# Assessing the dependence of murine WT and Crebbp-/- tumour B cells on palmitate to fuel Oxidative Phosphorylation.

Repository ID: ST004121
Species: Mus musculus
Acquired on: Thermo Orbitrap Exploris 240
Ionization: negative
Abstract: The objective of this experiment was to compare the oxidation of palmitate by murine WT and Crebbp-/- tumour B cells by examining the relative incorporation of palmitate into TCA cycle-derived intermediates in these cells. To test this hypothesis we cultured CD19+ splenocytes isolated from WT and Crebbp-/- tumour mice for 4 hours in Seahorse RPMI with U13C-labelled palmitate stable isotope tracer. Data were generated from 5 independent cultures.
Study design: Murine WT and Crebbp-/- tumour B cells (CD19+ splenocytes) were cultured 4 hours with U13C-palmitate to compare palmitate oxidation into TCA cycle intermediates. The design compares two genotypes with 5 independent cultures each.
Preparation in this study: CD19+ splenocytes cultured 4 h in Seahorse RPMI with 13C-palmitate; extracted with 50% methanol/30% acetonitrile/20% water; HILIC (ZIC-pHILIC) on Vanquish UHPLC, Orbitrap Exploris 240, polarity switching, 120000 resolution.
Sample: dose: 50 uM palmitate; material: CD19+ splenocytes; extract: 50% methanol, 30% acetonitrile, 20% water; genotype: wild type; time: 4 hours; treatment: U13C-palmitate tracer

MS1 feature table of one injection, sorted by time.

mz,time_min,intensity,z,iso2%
473.126,8.39,4.0e4,-,-
393.074,8.39,3.8e4,-,-
681.204,8.39,3.8e4,-,-
528.191,8.39,3.7e4,-,-
682.207,8.39,3.5e4,-,-
114.020,8.41,2.1e5,1,-
318.106,8.41,1.0e5,1,-
448.134,8.41,6.1e4,-,-
313.004,8.41,5.8e4,-,-
684.214,8.41,4.5e4,1,-
287.038,8.41,4.5e4,-,-
449.137,8.41,4.4e4,-,-
629.149,8.41,3.5e4,-,-
343.118,8.42,6.4e5,-,-
88.040,8.42,5.9e5,-,-
115.004,8.42,4.4e5,1,15
98.025,8.42,4.1e5,-,-
292.067,8.42,3.7e5,-,-
345.125,8.42,3.0e5,-,-
346.128,8.42,2.1e5,-,-
90.047,8.42,2.1e5,-,-
293.070,8.42,1.8e5,-,-
130.051,8.42,9.9e4,-,-
347.131,8.42,9.1e4,-,-
442.069,8.42,9.1e4,-,-
501.148,8.42,8.0e4,-,-
94.980,8.42,7.4e4,-,-
438.059,8.42,5.7e4,-,-
305.030,8.42,5.6e4,-,-
683.211,8.42,4.7e4,-,-
306.034,8.42,4.6e4,-,-
470.116,8.42,4.6e4,-,-
452.147,8.42,4.5e4,-,-
307.037,8.42,4.0e4,-,-
521.123,8.42,3.9e4,-,-
92.022,8.42,3.4e4,-,-
288.053,8.44,6.2e5,-,-
291.063,8.44,5.7e5,-,-
344.121,8.44,2.6e5,-,-
89.044,8.44,2.2e5,-,-
447.086,8.44,9.7e4,-,-
91.050,8.44,8.3e4,-,-
499.141,8.44,7.1e4,-,-
303.024,8.44,6.4e4,-,-
440.066,8.44,6.0e4,-,-
236.004,8.44,5.3e4,-,-
441.069,8.44,4.9e4,-,-
163.015,8.44,4.5e4,-,-
436.052,8.44,3.9e4,-,-
251.989,8.44,3.9e4,-,-
304.027,8.44,3.8e4,-,-
445.079,8.45,1.4e5,-,-
446.083,8.45,1.2e5,-,-
444.076,8.45,1.1e5,-,-
443.073,8.45,8.0e4,-,-
502.151,8.45,6.7e4,-,-
312.042,8.45,6.6e4,-,-
554.206,8.45,6.5e4,1,-
294.073,8.45,6.4e4,-,-
439.062,8.45,6.1e4,-,-
437.055,8.45,4.6e4,-,-
520.119,8.45,4.5e4,-,-
286.010,8.45,4.1e4,-,-
282.995,8.45,3.9e4,-,-
500.144,8.47,1.0e5,-,-
498.137,8.47,1.0e5,-,-
309.031,8.47,8.5e4,-,-
448.089,8.47,5.9e4,-,-
313.045,8.47,5.3e4,-,-
134.040,8.47,5.1e4,-,-
88.988,8.47,4.6e4,-,-
303.015,8.47,4.3e4,-,-
305.022,8.47,4.2e4,-,-
449.092,8.47,4.0e4,-,-
118.014,8.47,3.8e4,-,-
87.009,8.49,3.7e5,-,-
157.022,8.49,8.2e4,-,-
311.038,8.49,7.7e4,-,-
522.126,8.49,5.3e4,-,-
523.129,8.49,5.2e4,-,-
310.035,8.49,4.1e4,-,-
503.154,8.49,4.0e4,-,-
306.025,8.49,3.5e4,-,-
96.970,8.50,7.0e5,-,-
231.955,8.50,4.6e5,-,-
192.911,8.50,2.8e5,-,-
233.962,8.50,2.3e5,-,-
383.973,8.50,1.3e5,1,-
385.979,8.50,7.8e4,-,-
386.983,8.50,4.0e4,-,-
169.986,8.50,3.3e4,-,-
154.012,8.52,2.1e5,-,-
156.019,8.52,1.2e5,-,-
155.016,8.52,7.1e4,-,-
334.126,8.53,2.4e5,1,-
305.995,8.53,2.1e5,1,-
365.100,8.53,1.4e5,1,-
194.005,8.53,1.2e5,-,-
165.058,8.53,1.0e5,-,-
308.002,8.53,8.4e4,-,-
187.988,8.53,7.9e4,-,-
367.107,8.53,7.5e4,-,-
196.011,8.53,5.0e4,-,-
343.056,8.53,5.0e4,-,-
195.008,8.53,4.1e4,-,-
227.980,8.53,3.7e4,-,-
309.006,8.55,5.2e4,-,-
368.110,8.55,3.4e4,-,-
192.911,8.56,5.2e5,-,-
273.883,8.56,4.1e5,-,-
196.903,8.56,2.2e5,-,-
259.976,8.56,4.4e4,-,-
159.030,8.56,4.3e4,-,-
197.015,8.58,3.9e4,-,-
382.995,8.61,3.8e4,-,-
313.931,8.64,1.2e5,-,-
171.006,8.64,7.7e4,-,-
358.880,8.64,4.5e4,-,-
364.985,8.64,4.3e4,-,-
76.970,8.66,4.3e5,-,-
377.142,8.66,1.4e5,-,-
198.954,8.66,1.2e5,-,-
288.909,8.66,3.9e4,-,-
336.898,8.67,1.4e5,1,-
250.037,8.67,1.2e5,-,-
328.925,8.67,6.2e4,-,-
487.100,8.67,4.5e4,-,-
312.972,8.67,4.5e4,-,-
276.932,8.69,1.4e5,-,-
298.914,8.69,7.7e4,-,-
210.932,8.69,6.9e4,-,-
366.035,8.69,4.6e4,-,-
134.973,8.69,4.6e4,-,-
580.047,8.69,4.5e4,-,-
154.947,8.70,6.1e5,-,-
166.015,8.70,4.1e5,1,-
558.064,8.70,2.4e5,1,-
122.025,8.70,1.6e5,-,-
234.921,8.70,7.2e4,-,-
232.925,8.72,7.0e5,-,-
173.958,8.72,3.7e5,-,-
95.980,8.72,2.3e5,-,-
310.902,8.72,1.7e5,-,-
235.954,8.72,1.5e5,-,-
229.083,8.72,7.0e4,-,-
250.948,8.72,4.0e4,-,-
311.902,8.72,4.0e4,-,-
268.071,8.72,3.8e4,-,-
174.955,8.74,2.9e5,-,-
258.921,8.74,8.9e4,-,-
162.960,8.74,8.9e4,-,-
290.029,8.74,8.5e4,-,-
229.012,8.74,5.1e4,-,-
288.058,8.74,4.4e4,-,-
292.016,8.74,3.5e4,-,-
429.058,8.74,3.5e4,-,-
206.047,8.75,3.4e5,-,-
96.977,8.75,1.5e5,-,-
114.934,8.75,9.8e4,-,-
155.947,8.75,7.4e4,-,-
181.014,8.75,4.9e4,-,-
345.010,8.75,4.9e4,-,-
196.905,8.75,4.7e4,-,-
170.102,8.75,4.1e4,-,-
147.030,8.77,5.3e5,-,-
323.029,8.77,3.8e5,1,11
343.063,8.77,2.0e5,-,-
292.891,8.77,1.3e5,-,-
188.939,8.77,7.3e4,-,-
580.259,8.77,6.4e4,-,-
118.051,8.77,6.3e4,-,-
174.962,8.77,6.3e4,-,-
470.009,8.77,4.8e4,-,-
220.936,8.77,4.7e4,-,-
320.896,8.77,3.7e4,-,-
90.971,8.78,2.3e5,-,-
208.935,8.78,1.9e5,-,-
355.098,8.78,9.0e4,-,-
286.912,8.78,7.5e4,-,-
134.047,8.78,6.4e4,-,-
240.023,8.78,4.7e4,-,-
80.012,8.78,4.2e4,-,-
78.919,8.78,3.9e4,-,-
204.913,8.78,3.9e4,-,-
258.038,8.78,3.8e4,-,-
94.983,8.78,3.7e4,-,-
412.074,8.78,3.6e4,-,-
100.986,8.80,1.4e5,-,-
156.943,8.80,8.5e4,-,-
266.038,8.80,4.4e4,-,-
234.932,8.80,4.2e4,-,-
442.962,8.80,3.4e4,-,-
233.924,8.81,1.1e5,-,-
312.011,8.81,1.1e5,-,-
272.019,8.81,1.0e5,-,-
411.090,8.81,8.1e4,-,-
302.533,8.81,6.4e4,-,-
151.043,8.81,4.5e4,-,-
652.046,8.81,3.3e4,-,-
147.030,8.83,6.1e5,1,13
